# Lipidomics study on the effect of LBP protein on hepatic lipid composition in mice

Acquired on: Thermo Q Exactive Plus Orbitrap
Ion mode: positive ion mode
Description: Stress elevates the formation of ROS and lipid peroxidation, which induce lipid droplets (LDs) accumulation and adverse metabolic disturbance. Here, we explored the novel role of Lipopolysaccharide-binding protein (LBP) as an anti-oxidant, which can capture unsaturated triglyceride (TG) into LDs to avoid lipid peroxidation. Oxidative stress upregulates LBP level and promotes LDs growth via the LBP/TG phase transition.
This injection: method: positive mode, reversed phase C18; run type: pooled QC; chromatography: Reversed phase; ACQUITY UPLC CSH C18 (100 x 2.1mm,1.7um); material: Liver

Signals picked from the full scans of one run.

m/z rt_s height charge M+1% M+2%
764.5268 809 4.7e5 - - -
645.4920 809 4.2e5 - - -
734.5747 809 4.1e5 - - -
269.2273 810 7.0e6 1 22 -
614.5747 810 2.4e6 1 38 -
1216.0710 810 2.0e6 1 82 -
844.6826 810 1.8e6 1 59 16
635.5040 810 1.5e6 1 42 -
1023.6994 810 8.4e5 1 63 -
1051.7336 810 7.1e5 1 69 -
866.6626 810 4.1e5 1 55 -
622.6160 810 3.9e5 - - -
535.3801 810 3.9e5 - - -
959.7335 810 3.8e5 - - -
894.6983 812 4.5e6 1 60 20
1046.7761 812 1.5e6 1 71 -
1018.7446 812 1.5e6 1 63 -
915.6274 812 9.8e5 1 48 -
916.6803 812 9.3e5 - - -
876.6579 812 7.0e5 2 93 -
899.6537 812 6.5e5 - - -
695.5617 812 6.4e5 - - -
847.7275 812 4.5e5 - - -
907.6821 812 4.2e5 - - -
309.2071 812 4.1e5 - - -
974.6653 812 4.0e5 - - -
1630.3977 813 6.3e6 1 107 57
203.9224 813 5.9e6 2 16 -
203.9286 813 3.5e6 2 14 -
1245.0338 813 3.0e6 2 172 -
204.1731 813 3.0e6 - - -
1652.3795 813 2.6e6 1 127 66
204.1793 813 1.8e6 - - -
1486.2566 813 1.6e6 1 95 51
209.4177 813 1.4e6 - - -
690.6050 813 9.3e5 - - -
631.5676 813 7.8e5 - - -
209.6686 813 7.7e5 - - -
1279.0244 813 7.4e5 2 115 -
868.6676 813 6.9e5 2 95 -
842.1599 813 5.6e5 - - -
815.2615 813 5.1e5 - - -
935.6519 813 5.0e5 1 74 -
816.1211 813 5.0e5 - - -
826.6894 813 4.2e5 2 152 -
353.2699 813 4.2e5 - - -
871.6782 813 4.1e5 2 88 -
666.6062 814 1.1e7 1 49 13
640.5906 814 9.3e6 1 41 10
853.6588 814 8.3e6 1 45 19
838.1869 814 2.6e6 1 25 -
1460.2403 814 2.5e6 1 105 63
339.2904 814 1.7e6 1 19 -
842.6613 814 1.5e6 2 111 -
694.6011 814 1.5e6 1 49 -
687.5367 814 1.2e6 1 39 -
605.5532 814 9.5e5 1 47 -
834.6773 814 9.0e5 2 124 -
301.5456 814 8.1e5 - - -
209.4241 814 8.1e5 - - -
367.3219 814 6.5e5 - - -
1242.0242 814 5.2e5 - - -
914.6235 814 4.7e5 - - -
209.6747 814 4.4e5 - - -
1274.5143 814 4.4e5 - - -
694.6354 814 4.0e5 - - -
671.5618 815 6.8e6 1 40 -
905.6727 815 3.1e6 1 56 -
661.5196 815 2.0e6 1 37 -
1268.0989 815 1.0e6 1 73 28
806.6907 815 9.4e5 1 60 -
1294.1171 815 5.7e5 1 98 -
895.6454 815 5.4e5 - - -
713.5346 815 4.8e5 - - -
900.6596 815 4.6e5 - - -
834.7190 815 3.7e5 1 71 -
811.6459 817 9.0e5 - - -
720.6167 817 5.3e5 1 38 -
973.6617 817 5.2e5 - - -
699.5563 817 4.7e5 - - -
850.6772 818 4.7e5 - - -
787.6080 820 6.7e5 - - -
768.5577 820 6.6e5 1 55 -
878.8171 820 5.0e5 - - -
834.6044 820 4.2e5 - - -
880.8353 820 3.9e5 - - -
788.6769 820 3.7e5 - - -
644.5989 821 2.4e6 1 42 -
802.6354 821 6.0e5 1 56 -
697.5777 822 2.3e6 1 45 -
629.5521 822 1.3e6 - - -
713.5517 822 3.9e5 - - -
870.6986 824 2.5e6 1 60 17
692.6226 824 1.8e6 1 48 -
1023.7007 824 1.6e6 1 60 22
1046.7767 824 1.6e6 1 61 22
1018.7452 824 1.4e6 1 61 21
1051.7318 824 1.3e6 1 62 23
580.6054 824 6.1e5 1 44 -
1039.6751 824 4.4e5 - - -
